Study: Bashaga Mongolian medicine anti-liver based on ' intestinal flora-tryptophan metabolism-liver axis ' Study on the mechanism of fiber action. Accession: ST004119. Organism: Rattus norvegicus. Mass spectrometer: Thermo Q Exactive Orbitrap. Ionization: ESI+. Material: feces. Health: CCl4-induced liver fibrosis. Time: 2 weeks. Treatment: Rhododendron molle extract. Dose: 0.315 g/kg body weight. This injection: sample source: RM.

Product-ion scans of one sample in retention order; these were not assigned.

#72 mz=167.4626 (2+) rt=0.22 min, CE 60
149.9403(305)
144.9655(322)
131.9741(311)
126.9554(347)
122.9649(333)
116.9663(999)
90.9038(769)
80.9456(368)
72.9379(721)
55.9352(519)

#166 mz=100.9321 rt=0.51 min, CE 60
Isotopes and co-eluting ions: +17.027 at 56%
98.0077(151)
89.0027(255)
83.0497(294)
76.9337(41)
72.0452(44)
59.9310(429)
59.0499(309)
58.0660(151)
55.0551(999)
55.0186(56)

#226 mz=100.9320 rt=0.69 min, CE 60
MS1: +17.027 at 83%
98.0076(206)
89.0024(131)
83.0498(214)
73.0403(38)
59.9311(309)
59.0500(346)
58.0660(112)
56.9656(45)
55.0551(999)
55.0187(45)

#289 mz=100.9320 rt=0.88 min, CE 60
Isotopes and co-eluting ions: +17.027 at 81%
98.0079(407)
89.0027(418)
83.0498(216)
76.9337(103)
59.9310(548)
59.0500(313)
58.0661(167)
56.9658(55)
55.0551(999)
55.0187(76)

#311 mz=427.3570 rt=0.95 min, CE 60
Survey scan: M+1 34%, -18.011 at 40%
401.9681(999)
184.1419(743)
176.1572(851)
116.1319(846)
109.1197(738)
91.0552(816)
81.0706(793)

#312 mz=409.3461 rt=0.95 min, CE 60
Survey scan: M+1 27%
409.3503(926)
152.9548(970)
115.0656(999)
91.9139(878)
79.0541(818)

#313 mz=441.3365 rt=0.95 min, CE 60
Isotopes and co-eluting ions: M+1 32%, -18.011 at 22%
441.3348(999)
135.0700(583)
129.0712(660)
125.0113(574)
124.1106(578)
89.9921(520)
69.8936(598)
63.9687(523)

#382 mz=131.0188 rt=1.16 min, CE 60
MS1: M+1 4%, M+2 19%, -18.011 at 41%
121.0353(148)
113.9640(136)
108.0039(128)
107.0012(312)
105.0037(211)
103.0249(250)
90.9483(320)
88.9909(177)
72.9379(999)
71.9300(149)

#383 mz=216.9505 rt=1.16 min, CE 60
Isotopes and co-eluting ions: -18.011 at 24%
200.9732(72)
190.9886(388)
163.9946(56)
162.9937(898)
153.0094(395)
144.9830(81)
135.9995(65)
134.9989(999)
116.9886(228)
86.9933(66)

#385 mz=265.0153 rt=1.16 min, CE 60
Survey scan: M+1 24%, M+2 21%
218.9836(936)
200.9726(114)
192.9863(111)
190.9886(581)
164.9913(170)
162.9937(999)
153.0094(548)
136.9961(141)
134.9989(965)
105.0036(105)

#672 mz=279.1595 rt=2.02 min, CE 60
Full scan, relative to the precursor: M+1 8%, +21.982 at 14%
231.9724(51)
149.0233(999)
121.0392(70)
121.0288(156)
84.0814(268)
72.9378(92)
65.0394(221)
57.9357(253)
57.0708(57)
55.9352(157)

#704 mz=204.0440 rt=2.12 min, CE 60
204.0438(290)
149.0233(159)
123.0794(999)
113.9639(92)
90.9482(138)
82.0532(221)
81.0453(76)
72.9379(298)
55.9352(86)
55.0426(161)

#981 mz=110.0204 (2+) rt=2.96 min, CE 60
131.9743(297)
113.9640(692)
98.5125(70)
97.0100(51)
96.0098(196)
90.9483(100)
88.0048(55)
87.0047(999)
77.9994(56)
72.9379(182)

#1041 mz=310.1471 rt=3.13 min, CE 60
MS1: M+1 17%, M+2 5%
310.1475(724)
146.0270(482)
105.0009(148)
100.0220(999)
86.9906(203)
84.0814(40)
58.9958(798)
55.0551(112)

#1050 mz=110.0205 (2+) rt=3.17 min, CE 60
131.9743(257)
113.9640(727)
98.5126(73)
96.0099(207)
90.9483(90)
87.5063(48)
87.0047(999)
77.9995(45)
72.9379(198)
55.9353(27)

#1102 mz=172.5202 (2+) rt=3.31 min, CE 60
162.0547(238)
148.9770(881)
130.9665(398)
125.9611(564)
107.9507(582)
90.9037(247)
89.9404(538)
72.9379(707)
71.9300(999)
55.9352(199)

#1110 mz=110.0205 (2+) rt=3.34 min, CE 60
131.9743(297)
113.9640(759)
98.5125(65)
97.0103(24)
96.0098(211)
90.9482(103)
87.5063(43)
87.0046(999)
77.9993(37)
72.9378(193)

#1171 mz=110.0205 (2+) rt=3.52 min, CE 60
131.9743(303)
113.9639(811)
98.5125(68)
96.0098(262)
90.9482(113)
88.0047(31)
87.5064(49)
87.0046(999)
77.9993(48)
72.9379(233)

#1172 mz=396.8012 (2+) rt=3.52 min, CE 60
322.2480(25)
228.1595(24)
209.1646(79)
115.0950(43)
114.0916(999)
113.1077(76)
97.0653(25)
96.0813(215)
79.0549(119)
69.0706(165)

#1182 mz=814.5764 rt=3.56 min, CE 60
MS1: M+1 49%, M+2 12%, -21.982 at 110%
814.5767(999)
611.0051(63)
414.0927(66)
398.0605(66)
351.2774(51)

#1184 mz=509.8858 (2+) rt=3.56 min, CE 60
678.5266(48)
565.4413(47)
341.2429(56)
322.2483(60)
228.1592(83)
209.1649(101)
114.0917(999)
113.1076(79)
96.0813(306)
79.0549(161)

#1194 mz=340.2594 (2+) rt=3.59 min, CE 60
453.3464(24)
209.1651(34)
115.0951(50)
114.0917(999)
113.1076(76)
97.0651(27)
96.0813(209)
79.0549(116)
69.0707(159)
55.0551(41)

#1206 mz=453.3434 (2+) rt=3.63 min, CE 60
228.1597(37)
209.1645(103)
115.0950(34)
114.0917(999)
113.1077(105)
110.0716(63)
96.0813(256)
84.0815(28)
79.0549(87)
69.0707(141)

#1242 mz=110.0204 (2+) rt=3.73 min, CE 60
131.9743(305)
113.9640(770)
98.5125(73)
96.0098(223)
90.9482(98)
88.0051(27)
87.5065(37)
87.0046(999)
77.9994(45)
72.9378(180)

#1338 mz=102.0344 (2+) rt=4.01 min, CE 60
88.0238(221)
79.0185(198)
76.5159(256)
74.0973(47)
67.5107(262)
61.0404(120)
60.0453(89)
58.5054(56)
58.0660(332)
56.9657(999)

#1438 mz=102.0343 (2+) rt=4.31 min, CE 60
88.0238(166)
79.0186(206)
76.5159(252)
74.0973(45)
67.5107(250)
61.0404(106)
60.0453(97)
58.5055(47)
58.0660(336)
56.9657(999)

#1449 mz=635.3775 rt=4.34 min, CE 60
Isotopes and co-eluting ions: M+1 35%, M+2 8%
329.1833(999)

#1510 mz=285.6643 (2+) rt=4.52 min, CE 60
224.1249(308)
107.0862(215)
105.0702(329)
93.0704(238)
91.0549(279)
81.0706(375)
79.0550(306)
67.0551(381)
56.9656(999)
55.0550(213)

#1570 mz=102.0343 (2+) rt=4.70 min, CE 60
88.0237(193)
79.0185(186)
76.5159(219)
74.0972(49)
67.5107(289)
61.0404(110)
60.0452(106)
58.5054(62)
58.0660(363)
56.9657(999)

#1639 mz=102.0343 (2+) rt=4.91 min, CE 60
88.0237(184)
79.0185(212)
76.5158(245)
74.0971(70)
67.5106(279)
61.0404(123)
60.0452(99)
58.5054(59)
58.0660(478)
56.9656(999)

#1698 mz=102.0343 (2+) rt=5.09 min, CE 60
88.0237(198)
79.0186(191)
76.5159(250)
74.0972(55)
67.5107(294)
61.0405(133)
60.0453(102)
58.5054(44)
58.0660(494)
56.9657(999)

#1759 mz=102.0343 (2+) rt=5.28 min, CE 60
88.0238(145)
79.0185(180)
76.5159(245)
74.0972(71)
67.5107(286)
61.0405(132)
60.0453(118)
58.5053(54)
58.0660(520)
56.9657(999)

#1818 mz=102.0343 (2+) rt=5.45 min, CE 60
88.0237(238)
79.0185(177)
76.5159(256)
74.0971(69)
67.5107(281)
61.0404(123)
60.0452(121)
58.5054(47)
58.0660(448)
56.9657(999)

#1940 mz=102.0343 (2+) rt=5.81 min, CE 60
88.0238(188)
79.0186(176)
76.5159(274)
74.0972(69)
67.5107(286)
61.0404(156)
60.0452(150)
58.5055(68)
58.0660(600)
56.9657(999)

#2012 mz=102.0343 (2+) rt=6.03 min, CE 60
88.0237(172)
79.0185(241)
76.5158(229)
74.0971(83)
67.5107(285)
61.0404(156)
60.0452(145)
58.5053(58)
58.0660(696)
56.9656(999)

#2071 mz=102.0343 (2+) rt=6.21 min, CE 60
88.0237(182)
79.0185(184)
76.5159(206)
74.0972(108)
67.5106(269)
61.0486(61)
61.0404(188)
60.0452(198)
58.0660(706)
56.9657(999)

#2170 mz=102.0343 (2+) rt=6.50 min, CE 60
88.0237(187)
79.0185(185)
76.5159(243)
74.0972(128)
74.0607(55)
67.5107(285)
61.0404(183)
60.0452(139)
58.0660(815)
56.9657(999)

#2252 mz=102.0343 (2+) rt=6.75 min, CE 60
88.0237(153)
79.0185(194)
76.5159(230)
74.0971(137)
67.5107(272)
61.0404(182)
60.0452(187)
58.5055(70)
58.0660(962)
56.9656(999)

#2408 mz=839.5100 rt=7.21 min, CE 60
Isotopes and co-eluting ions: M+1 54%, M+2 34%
745.0019(126)
491.4097(143)
429.2076(819)
411.1972(999)
407.1652(151)
336.6745(133)
333.1319(162)
285.7631(150)
119.0857(127)
95.0866(119)

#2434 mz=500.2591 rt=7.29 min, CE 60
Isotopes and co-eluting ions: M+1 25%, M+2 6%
437.2637(86)
415.2805(178)
107.9672(999)

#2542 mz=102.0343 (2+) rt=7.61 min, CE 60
88.0238(123)
79.0185(93)
76.5159(137)
74.0971(149)
67.5107(168)
61.0487(56)
61.0405(180)
60.0452(215)
58.0660(999)
56.9657(481)

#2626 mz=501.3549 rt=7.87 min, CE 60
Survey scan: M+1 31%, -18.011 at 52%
501.3603(999)
192.8586(45)
102.9710(43)
79.0549(53)
51.9200(33)

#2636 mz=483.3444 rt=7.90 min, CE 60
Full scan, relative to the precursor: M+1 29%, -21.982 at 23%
483.3457(999)
460.3423(17)
449.5479(18)
370.2879(15)
316.9205(15)
270.0446(14)
211.1086(14)
123.0454(18)
91.0546(18)
81.0707(14)

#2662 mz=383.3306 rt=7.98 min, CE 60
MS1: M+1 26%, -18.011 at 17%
383.3297(652)
119.0854(570)
105.0703(895)
95.0861(671)
93.0704(578)
91.0548(999)
81.0704(830)
79.0549(673)
67.0551(747)
55.0551(669)

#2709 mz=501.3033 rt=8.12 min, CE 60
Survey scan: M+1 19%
353.2213(943)
250.2278(986)
192.9759(918)
81.0709(890)
67.0553(999)
57.0158(807)

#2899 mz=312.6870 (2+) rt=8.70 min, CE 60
119.0858(422)
107.0859(441)
105.0701(556)
95.0861(818)
93.0706(641)
81.0704(590)
79.0548(450)
67.0550(685)
57.0707(999)
55.0551(588)

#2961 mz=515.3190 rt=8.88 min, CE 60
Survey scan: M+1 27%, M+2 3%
515.3156(999)
280.2564(31)
263.9836(37)
219.1105(32)
176.0517(31)
91.0546(40)
85.0513(32)
81.9427(29)
81.0707(33)
59.0501(28)

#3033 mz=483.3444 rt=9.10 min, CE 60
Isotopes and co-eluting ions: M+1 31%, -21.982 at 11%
483.3449(999)
465.3310(12)
93.4239(10)
92.3034(19)
79.7223(11)
59.0499(11)
53.7052(50)

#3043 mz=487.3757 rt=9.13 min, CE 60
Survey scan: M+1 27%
487.3806(999)
463.0071(69)
389.2704(70)
357.2478(72)
160.1861(70)
105.0705(73)
95.0863(76)
91.0548(144)
81.0705(74)
67.0549(89)

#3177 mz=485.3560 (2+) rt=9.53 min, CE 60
485.3587(223)
219.1129(69)
177.1121(86)
133.0857(370)
92.3052(171)
89.0603(999)
87.0446(244)
80.0549(62)
73.0291(319)
71.0864(179)

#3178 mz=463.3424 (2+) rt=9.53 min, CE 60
335.2106(45)
177.1123(133)
133.0860(387)
92.3031(102)
91.0551(48)
89.0602(999)
87.0446(154)
85.1017(114)
73.0290(363)
71.0863(193)

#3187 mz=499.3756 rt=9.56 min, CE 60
347.2587(666)
94.8827(582)
92.9966(561)
87.0451(687)
64.0927(527)
59.0500(999)
57.9356(561)
56.0196(515)

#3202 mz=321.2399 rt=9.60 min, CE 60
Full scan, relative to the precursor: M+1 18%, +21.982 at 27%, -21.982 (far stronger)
321.2383(999)
105.0701(155)
95.0863(139)
93.0700(133)
90.9448(139)
81.0704(156)
79.0549(106)
67.0549(231)
55.0552(252)

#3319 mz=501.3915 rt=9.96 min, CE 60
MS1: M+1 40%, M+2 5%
501.3984(999)
451.1473(57)
383.5358(52)
354.8692(51)
134.4409(44)
92.3047(163)
82.7005(41)
70.1820(49)
69.2325(42)
55.1888(48)

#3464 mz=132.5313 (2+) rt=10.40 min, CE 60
135.9701(229)
118.9678(247)
117.9598(799)
115.9645(148)
109.5156(113)
100.5105(359)
98.0078(999)
97.0101(154)
89.0026(932)
88.0049(124)

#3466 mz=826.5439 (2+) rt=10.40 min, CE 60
1402.4207(42)
1166.1469(36)
826.5461(59)
609.9591(32)
568.5423(37)
310.2832(54)
309.2788(999)
177.1129(35)
137.0595(32)
133.0858(216)

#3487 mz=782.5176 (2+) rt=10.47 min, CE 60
1195.4062(35)
805.5950(24)
600.4672(24)
409.8329(25)
310.2817(84)
309.2784(999)
184.0731(141)
177.1117(27)
133.0858(203)
111.0439(27)

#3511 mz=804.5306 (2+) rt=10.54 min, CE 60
1444.0405(28)
902.3358(24)
795.6501(29)
559.3538(23)
406.2318(25)
310.2816(170)
309.2785(999)
177.1120(26)
133.0859(226)
111.0440(35)

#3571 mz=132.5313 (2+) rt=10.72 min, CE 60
135.9701(199)
118.9678(261)
117.9598(731)
115.9644(128)
109.5156(97)
100.5104(343)
98.0077(892)
97.0101(124)
89.0025(999)
88.0049(158)

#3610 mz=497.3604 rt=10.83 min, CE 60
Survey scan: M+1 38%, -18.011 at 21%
497.3628(999)
456.3521(40)
396.1682(35)
393.1539(33)
246.2446(31)
172.9471(36)
103.9712(36)
91.0547(31)
87.0449(39)
59.0500(43)
